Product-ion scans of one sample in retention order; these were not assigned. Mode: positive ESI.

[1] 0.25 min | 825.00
151.0242/3071
153.0035/1691
156.9985/1769
169.0348/10000
171.0142/9844
172.9932/2162
196.9754/3369
214.9858/7778
223.0276/2249
227.0222/9600
228.0223/1838
229.0007/7383
230.9804/2216
232.9969/3467
247.0121/1859
248.9907/2637
266.9991/3162
268.9771/3494

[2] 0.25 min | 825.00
151.0242/2947
153.0035/1650
156.9985/1804
169.0348/10000
171.0142/9868
172.9935/2183
196.9754/3359
214.9858/7676
223.0276/2251
227.0222/9487
228.0223/1818
229.0007/7407
230.9809/2192
232.9970/3447
247.0121/1868
248.9906/2683
266.9991/3313
268.9772/3711

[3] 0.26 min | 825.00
151.0242/2827
153.0035/1726
156.9985/1686
169.0348/10000
171.0142/9678
172.9932/2028
196.9754/3020
214.9858/7407
223.0275/2263
227.0222/9224
228.0224/1766
229.0006/6904
230.9804/2249
232.9970/3318
247.0121/1786
248.9906/2502
266.9990/3062
268.9769/3364

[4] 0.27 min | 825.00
151.0242/2815
153.0035/1719
156.9985/1791
169.0348/10000
171.0141/9800
172.9932/2041
196.9753/3145
214.9858/7651
223.0275/2161
227.0222/9272
228.0223/1702
229.0007/7173
230.9804/2228
232.9969/3320
247.0121/1796
248.9906/2637
266.9990/3018
268.9770/3374

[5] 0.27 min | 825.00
151.0242/2942
155.0191/1682
156.9985/1754
169.0348/10000
171.0142/9487
172.9935/2030
196.9754/3130
214.9858/7188
223.0276/2258
227.0222/9399
228.0223/1802
229.0007/7026
230.9809/2007
232.9970/3308
247.0122/1812
248.9903/2352
266.9991/3110
268.9769/3425

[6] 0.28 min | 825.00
151.0242/2996
153.0036/1700
156.9985/1687
169.0348/10000
171.0142/9390
172.9934/2045
196.9754/3264
214.9858/7319
223.0275/2167
227.0222/9463
228.0223/1801
229.0007/7163
230.9808/2097
232.9969/3479
247.0121/1823
248.9906/2448
266.9991/3147
268.9771/3530

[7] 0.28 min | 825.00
151.0243/2908
153.0035/1680
156.9985/1755
169.0348/10000
171.0142/9697
172.9934/2063
196.9754/3103
214.9858/7192
223.0276/2300
227.0222/9199
228.0224/1816
229.0007/7271
230.9807/2067
232.9969/3335
247.0121/1720
248.9906/2634
266.9991/3201
268.9770/3472

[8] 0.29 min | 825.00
151.0243/2247
156.9986/1954
169.0349/9961
171.0143/9414
172.9932/2404
180.8883/2583
196.9755/2482
214.9860/7046
223.0277/2255
227.0223/10000
228.0227/1956
229.0007/6523
230.9804/1735
232.9969/4534
247.0123/2052
248.9908/2917
266.9992/3269
268.9775/5107

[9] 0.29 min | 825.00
116.9664/10000
166.9458/1779
168.9252/1488
169.0349/2201
171.0141/2551
180.8883/1327
184.9565/2322
186.9357/5610
194.9436/3030
203.8836/1176
204.9464/2520
213.8860/1288
214.9859/2101
215.9019/1150
227.0222/2216
229.0007/1495
232.9968/1265
268.9779/1554

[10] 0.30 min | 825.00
115.0546/947
115.9704/850
116.9665/10000
139.9822/955
166.9458/1114
168.9253/867
169.0349/1790
171.0142/2144
184.9565/1733
186.9357/3354
192.9647/1115
194.9436/3525
204.9464/1580
214.9859/1603
227.0223/1578
229.0007/1104
232.9970/969
268.9780/1189

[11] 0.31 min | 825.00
115.0546/1018
115.9703/889
116.9665/10000
139.9823/1000
166.9457/907
169.0348/1687
171.0142/1952
178.9488/906
184.9564/1558
186.9357/2783
192.9647/1135
194.9435/3396
204.9464/1381
214.9858/1500
227.0222/1539
229.0005/1088
232.9967/1002
268.9781/1313

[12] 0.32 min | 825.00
115.0546/1184
115.9704/884
116.9665/10000
118.9632/804
139.9823/930
166.9459/934
169.0349/1515
171.0142/1759
184.9565/1357
186.9357/2532
192.9645/1155
194.9436/3472
204.9463/1197
214.9860/1492
227.0223/1362
229.0009/989
232.9968/898
268.9783/1141

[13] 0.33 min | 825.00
115.0547/1396
115.9705/806
116.9665/10000
118.9632/818
139.9823/997
169.0349/1442
171.0142/1643
178.9489/810
184.9565/1282
186.9357/2177
192.9646/1198
194.9436/3342
204.9464/1013
214.9860/1296
227.0222/1333
229.0009/945
232.9969/816
268.9781/1080

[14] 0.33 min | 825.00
115.0546/1562
116.9665/10000
117.9664/814
118.9632/875
139.9823/1062
149.0236/878
169.0349/1383
171.0142/1599
178.9489/891
184.9565/1372
186.9357/2102
192.9648/1220
194.9436/3386
204.9465/1016
214.9859/1323
227.0223/1172
229.0008/856
268.9782/1003

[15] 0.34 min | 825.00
115.0546/1608
116.9665/10000
117.9664/818
118.9631/828
139.9823/969
149.0235/840
169.0349/1238
171.0142/1509
178.9488/909
184.9565/1215
186.9357/1849
192.9648/1224
194.9436/3330
204.9463/921
214.9859/1234
227.0221/1030
229.0008/825
268.9782/876

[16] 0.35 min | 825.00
115.0546/1805
115.9704/853
116.9665/10000
118.9631/835
139.9822/967
149.0236/876
169.0349/1276
171.0141/1403
178.9489/892
184.9564/1205
186.9356/1854
192.9647/1212
194.9435/3435
204.9464/850
214.9859/1196
227.0222/1133
229.0008/887
268.9784/1062

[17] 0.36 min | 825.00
115.0546/1846
115.9704/889
116.9665/10000
118.9631/854
139.9823/1027
149.0235/941
169.0348/1172
171.0141/1406
178.9489/831
184.9565/1104
186.9356/1704
192.9644/1177
194.9435/3345
204.9463/817
214.9857/1077
221.8938/782
227.0220/1112
268.9781/1037

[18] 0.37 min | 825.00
115.0546/1998
115.9704/868
116.9665/10000
117.9664/804
139.9823/1009
149.0235/935
169.0349/1144
171.0141/1359
178.9488/938
184.9564/1152
186.9356/1669
192.9645/1300
194.9435/3413
203.8834/872
204.9463/811
214.9857/1191
227.0221/1006
268.9780/958

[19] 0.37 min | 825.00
115.0546/1986
115.9704/864
116.9665/10000
117.9664/827
118.9631/812
139.9822/1039
149.0235/934
169.0349/1127
171.0141/1429
178.9489/906
184.9565/1190
186.9355/1644
192.9648/1231
194.9435/3374
203.8835/853
214.9858/1079
227.0221/1003
268.9781/948

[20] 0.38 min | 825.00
115.0546/2144
116.9665/10000
117.9664/797
118.9631/788
139.9822/1015
149.0235/998
169.0349/1125
171.0141/1268
178.9488/904
184.9564/1180
186.9356/1609
192.9645/1236
194.9435/3391
203.8835/873
204.9464/825
214.9857/1083
227.0222/981
268.9781/955

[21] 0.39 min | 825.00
115.0546/2178
115.9704/854
116.9665/10000
117.9664/849
118.9631/868
139.9823/969
149.0236/917
169.0348/1094
171.0141/1342
178.9488/914
184.9565/1169
186.9355/1675
192.9648/1194
194.9435/3328
203.8835/864
214.9859/1062
227.0222/1003
268.9783/1002

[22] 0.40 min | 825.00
115.0546/2211
116.9665/10000
118.9632/864
139.9823/1023
149.0235/928
169.0349/1122
171.0141/1304
178.9489/927
184.9565/1212
186.9356/1632
192.9644/1272
194.9436/3372
203.8835/868
204.9464/873
214.9859/1108
221.8939/848
227.0220/1000
268.9782/878

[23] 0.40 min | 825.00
115.0546/2219
115.9704/818
116.9665/10000
118.9631/924
139.9823/1040
149.0235/964
169.0349/1081
171.0142/1195
178.9488/952
184.9564/1119
186.9356/1721
192.9645/1316
194.9436/3306
203.8836/915
214.9859/1031
221.8937/864
227.0221/977
268.9782/840

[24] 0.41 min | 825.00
115.0546/2311
115.9704/800
116.9665/10000
117.9665/828
118.9632/836
139.9823/1016
149.0235/1014
169.0349/1088
171.0142/1238
178.9489/941
184.9565/1053
186.9356/1512
192.9648/1202
194.9436/3079
214.9858/1025
221.8939/854
227.0224/903
268.9783/919

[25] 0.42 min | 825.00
115.0546/2264
115.9704/867
116.9665/10000
118.9632/828
139.9823/1109
149.0235/1033
169.0348/1050
171.0142/1160
178.9489/939
184.9565/1141
186.9356/1560
192.9646/1344
194.9435/3320
203.8835/863
214.9857/1046
221.8939/819
227.0221/938
268.9781/869

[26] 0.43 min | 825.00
115.0546/2241
115.9704/845
116.9665/10000
117.9665/837
139.9822/983
149.0235/1074
169.0349/1082
171.0142/1262
178.9488/963
184.9565/1070
186.9356/1655
192.9645/1214
194.9435/3350
203.8835/816
214.9857/990
221.8937/807
227.0222/986
268.9781/886

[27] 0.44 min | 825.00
115.0546/2188
115.9704/863
116.9665/10000
117.9664/809
118.9631/830
139.9823/955
149.0236/1002
169.0349/1062
171.0142/1176
178.9489/869
184.9564/1158
186.9356/1627
192.9645/1266
194.9435/3362
203.8835/828
214.9857/1011
221.8936/825
227.0222/889

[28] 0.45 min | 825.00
115.0546/2250
115.9704/850
116.9665/10000
117.9664/847
118.9631/954
139.9823/1064
149.0235/1085
159.9983/847
169.0349/1086
171.0142/1249
178.9488/872
184.9564/1176
186.9355/1647
192.9644/1356
194.9436/3418
203.8835/853
214.9858/1030
227.0220/952

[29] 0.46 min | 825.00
115.0546/2340
115.9704/843
116.9665/10000
118.9632/848
139.9823/1005
149.0236/1054
169.0349/1057
171.0141/1240
178.9489/935
184.9565/1092
186.9356/1589
192.9647/1378
194.9436/3467
203.8836/918
204.9465/820
214.9859/979
221.8938/806
227.0222/954

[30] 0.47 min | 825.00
115.0546/2192
116.9665/10000
117.9664/878
118.9631/869
139.9822/1039
149.0235/1017
159.9982/802
169.0349/1063
171.0142/1182
178.9487/970
184.9565/1072
186.9356/1565
192.9646/1378
194.9435/3408
203.8835/893
214.9858/1008
221.8938/814
227.0222/930

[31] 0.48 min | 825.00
115.0546/2278
115.9704/894
116.9665/10000
117.9664/839
118.9631/817
139.9823/1013
149.0235/1027
159.9983/820
169.0349/1003
171.0142/1071
178.9488/1003
184.9565/1075
186.9357/1631
192.9644/1390
194.9436/3445
203.8834/881
214.9859/928
227.0221/838

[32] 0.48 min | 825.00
115.0546/2109
115.9705/829
116.9665/10000
117.9664/816
118.9632/881
139.9823/1003
149.0236/1039
159.9984/824
169.0349/1111
171.0143/1160
178.9489/897
184.9566/1185
186.9357/1552
192.9647/1295
194.9436/3652
203.8837/862
214.9859/892
227.0221/941

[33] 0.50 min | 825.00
115.0546/2234
115.9704/841
116.9665/10000
117.9664/812
118.9631/813
139.9823/995
149.0235/983
169.0350/1033
171.0142/1080
178.9489/991
184.9566/1042
186.9357/1453
192.9649/1447
194.9436/3584
203.8837/805
214.9859/893
221.8938/868
227.0221/833

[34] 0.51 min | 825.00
115.0547/2051
116.9665/10000
134.9991/4753
135.9999/1305
136.9964/1465
153.0097/3865
162.9940/6606
163.9948/1760
164.9915/2161
166.9485/1432
174.9570/6816
175.9573/1448
176.9540/1885
192.9671/3147
192.9888/1884
194.9440/3523
202.9519/1299
220.9843/1285

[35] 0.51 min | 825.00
116.9666/2299
134.9991/7905
135.9999/2030
136.9964/2341
153.0097/5396
154.0104/1465
155.0072/1649
162.9940/10000
163.9949/2666
164.9915/3098
174.9570/3320
190.9890/1779
192.9890/2346
218.9839/1835
220.9838/1875
230.9688/1896
248.9792/1375
258.9643/1694

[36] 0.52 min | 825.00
116.9665/1936
134.9991/8047
135.9999/2101
136.9965/2372
153.0097/5322
155.0073/1564
162.9940/10000
163.9949/2720
164.9915/3152
174.9571/2773
190.9890/1678
192.9890/2378
197.9423/1483
218.9839/1542
220.9838/1802
230.9690/1866
248.9793/1394
258.9641/1489

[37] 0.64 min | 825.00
115.0546/1667
116.9663/10000
139.9820/966
149.0235/933
159.9984/941
166.9458/900
168.9252/848
169.0349/894
171.0143/862
174.9859/820
178.9489/992
184.9565/1182
186.9357/2866
192.9648/1827
194.9435/3491
204.9463/1245
214.9857/927
227.0222/840

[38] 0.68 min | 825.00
114.9712/542
115.9705/615
116.9664/6807
117.9664/467
118.9628/495
131.9535/1118
132.0553/794
147.1857/1559
171.9043/505
183.1625/10000
184.1659/947
185.1594/3325
192.0667/477
243.1739/4719
244.1770/554
352.2392/519
401.2941/697
403.2912/664

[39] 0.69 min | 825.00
114.9712/759
115.9704/762
116.9664/8154
117.9664/624
118.9629/649
131.9535/1377
132.0553/735
139.9821/586
147.1857/1681
183.1624/10000
184.1658/884
185.1593/3198
192.0666/800
243.1738/8052
244.1769/870
352.2394/854
401.2944/724
403.2912/651

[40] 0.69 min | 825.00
114.9712/704
115.9705/848
116.9664/9292
117.9664/772
118.9626/774
131.9534/1678
132.0553/751
139.9820/641
147.1856/1642
150.9510/585
183.1624/9009
184.1659/763
185.1593/2971
192.0666/1034
243.1738/10000
244.1767/1084
352.2391/797
403.2906/554

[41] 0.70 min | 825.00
114.9712/792
115.9705/734
116.9664/8394
117.9664/715
118.9628/660
131.9535/1447
139.9822/594
147.1857/1459
171.9042/595
183.1625/8022
184.1660/844
185.1595/2693
192.0666/908
243.1739/10000
244.1770/1056
352.2397/931
401.2939/575
403.2917/586

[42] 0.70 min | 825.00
108.9141/518
114.9711/694
115.9705/678
116.9664/7676
117.9664/652
118.9626/635
130.9814/588
131.9534/1418
139.9820/603
147.1856/1267
171.9043/677
183.1624/6235
184.1659/541
185.1593/2050
192.0666/727
243.1738/10000
244.1767/1096
352.2393/824

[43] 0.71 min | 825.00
114.9712/607
115.9704/624
116.9664/6665
117.9663/504
118.9627/513
131.9535/1185
139.9821/496
147.1857/999
171.9043/492
183.1624/4241
185.1594/1437
186.9369/464
192.0666/602
243.1738/10000
244.1768/1088
245.1694/516
352.2396/745
412.2513/555

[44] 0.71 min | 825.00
114.9713/522
115.9705/522
116.9664/5796
118.9627/464
130.9816/505
131.9534/964
147.1857/712
171.9042/448
183.1624/2266
185.1594/783
186.9371/515
192.0666/653
194.9440/483
243.1738/10000
244.1768/1171
245.1694/514
352.2398/552
412.2510/701

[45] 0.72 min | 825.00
116.9664/4395
130.9817/434
131.9535/778
147.1856/614
183.1624/1089
186.9369/466
192.0667/892
243.1738/10000
244.1769/1133
245.1695/489
412.2513/764

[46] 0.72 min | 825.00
114.9712/625
115.9704/577
116.9664/6670
117.9664/481
118.9629/536
130.9818/720
131.9535/1188
139.9821/416
147.1856/504
150.9510/512
183.1624/585
186.9364/750
192.0667/1687
194.9436/517
243.1738/10000
244.1769/1125
245.1698/437
412.2511/717

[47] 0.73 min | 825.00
114.9712/876
115.9704/876
116.9664/10000
117.9664/774
118.9630/795
120.9407/556
130.9818/849
131.9535/1744
138.9512/484
139.9822/656
140.9596/461
150.9512/842
152.9671/442
186.9362/986
192.0667/699
194.9434/566
196.9042/445
243.1738/2162

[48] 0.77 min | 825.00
114.9712/815
115.0546/428
115.9704/864
116.9665/10000
117.9664/764
118.9630/807
120.9408/529
130.9820/1182
131.9535/1606
134.9564/461
138.9512/571
139.9823/728
150.9513/848
152.9665/431
168.9617/433
186.9358/706
188.8963/410
194.9435/497

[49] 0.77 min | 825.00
114.9712/843
115.0545/491
115.9704/931
116.9665/10000
117.9664/803
118.9630/821
120.9408/518
130.9820/1315
131.9535/1504
134.9564/435
138.9513/524
139.9822/726
150.9512/778
152.9666/415
168.9616/412
186.9358/656
194.9434/608

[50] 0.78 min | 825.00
114.9712/870
115.0546/547
115.9705/903
116.9665/10000
117.9664/742
118.9631/804
120.9408/467
130.9820/1534
131.9535/1440
134.9565/421
138.9512/534
139.9823/764
149.0235/417
150.9513/745
178.9490/486
186.9357/733
194.9434/809
304.8899/412

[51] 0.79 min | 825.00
114.9712/858
115.0546/603
115.9704/904
116.9665/10000
117.9664/726
118.9630/820
120.9408/460
130.9820/1550
131.9535/1345
138.9512/474
139.9823/779
150.9511/694
166.9457/467
178.9490/551
184.9564/471
186.9358/805
192.9647/502
194.9434/993

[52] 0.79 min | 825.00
114.9712/820
115.0546/602
115.9705/798
116.9665/10000
117.9664/818
118.9630/754
130.9820/1506
131.9535/1343
138.9512/462
139.9822/810
149.0235/423
150.9511/641
166.9459/487
178.9489/640
184.9564/595
186.9358/845
192.9647/581
194.9433/1085

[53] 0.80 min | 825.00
114.9712/840
115.0546/652
115.9704/854
116.9665/10000
117.9664/786
118.9630/779
130.9820/1508
131.9535/1219
139.9822/717
149.0236/456
150.9511/627
166.9460/587
178.9489/731
184.9565/596
186.9358/807
192.9649/652
194.9434/1155
196.9044/433

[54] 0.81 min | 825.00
114.9712/793
115.0545/687
115.9704/872
116.9664/10000
117.9663/800
118.9630/812
130.9819/1534
131.9534/1183
139.9822/793
149.0236/493
150.9511/629
166.9458/608
178.9488/856
184.9563/686
186.9356/887
192.9646/733
194.9434/1393
244.9233/954

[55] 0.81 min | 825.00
114.9712/942
115.0545/751
115.9704/925
116.9664/10000
117.9662/759
118.9630/818
130.9819/1504
131.9534/1119
139.9822/823
178.9488/861
184.9563/762
186.9357/948
192.9647/1005
194.9434/1737
244.9232/2849
250.9515/845
262.9339/897
267.9166/1185

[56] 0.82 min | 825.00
114.9712/847
115.0545/766
115.9703/895
116.9664/10000
117.9662/786
118.9630/753
130.9819/1349
131.9534/1102
139.9821/817
178.9487/824
184.9563/761
186.9356/919
192.9645/1183
194.9434/1825
244.9231/4199
250.9515/1211
262.9337/1315
267.9163/1705

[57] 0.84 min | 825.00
114.9712/773
115.0546/848
115.9704/830
116.9664/10000
117.9664/784
118.9630/751
130.9820/1122
131.9534/847
139.9822/840
149.0235/580
166.9458/654
178.9488/929
184.9564/944
186.9357/1080
192.9648/1140
194.9435/1958
244.9232/1228
267.9164/621

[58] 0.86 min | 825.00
114.9712/801
115.0545/914
115.9704/860
116.9664/10000
117.9663/797
118.9630/803
130.9819/999
131.9534/675
139.9822/991
149.0235/611
166.9458/677
171.0140/524
178.9487/981
184.9564/1030
186.9356/1196
192.9647/1141
194.9435/2172
204.9463/571

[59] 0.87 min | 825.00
114.9712/802
115.0546/980
115.9705/899
116.9665/10000
117.9664/765
118.9631/779
130.9820/883
131.9536/719
139.9823/990
149.0235/698
166.9460/741
169.0349/568
178.9488/1063
184.9565/1091
186.9357/1188
192.9648/1237
194.9435/2242
204.9464/523

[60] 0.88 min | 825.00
114.9712/769
115.0546/1102
115.9704/873
116.9665/10000
117.9664/789
118.9630/835
130.9820/845
131.9535/616
139.9822/955
149.0235/720
166.9459/729
169.0349/539
178.9489/1087
184.9565/1110
186.9357/1148
192.9647/1332
194.9435/2421
204.9464/615

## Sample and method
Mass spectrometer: Q Exactive HF
Preparation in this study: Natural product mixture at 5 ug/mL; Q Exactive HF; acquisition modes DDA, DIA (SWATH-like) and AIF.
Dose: 5 ug/mL
Material: mixture of natural product standards
Method: all-ion fragmentation (AIF), Q Exactive HF
Run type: standard
Dataset: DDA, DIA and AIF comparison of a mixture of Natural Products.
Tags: DDA MS/MS, DIA, AIF, Natural Products
MassIVE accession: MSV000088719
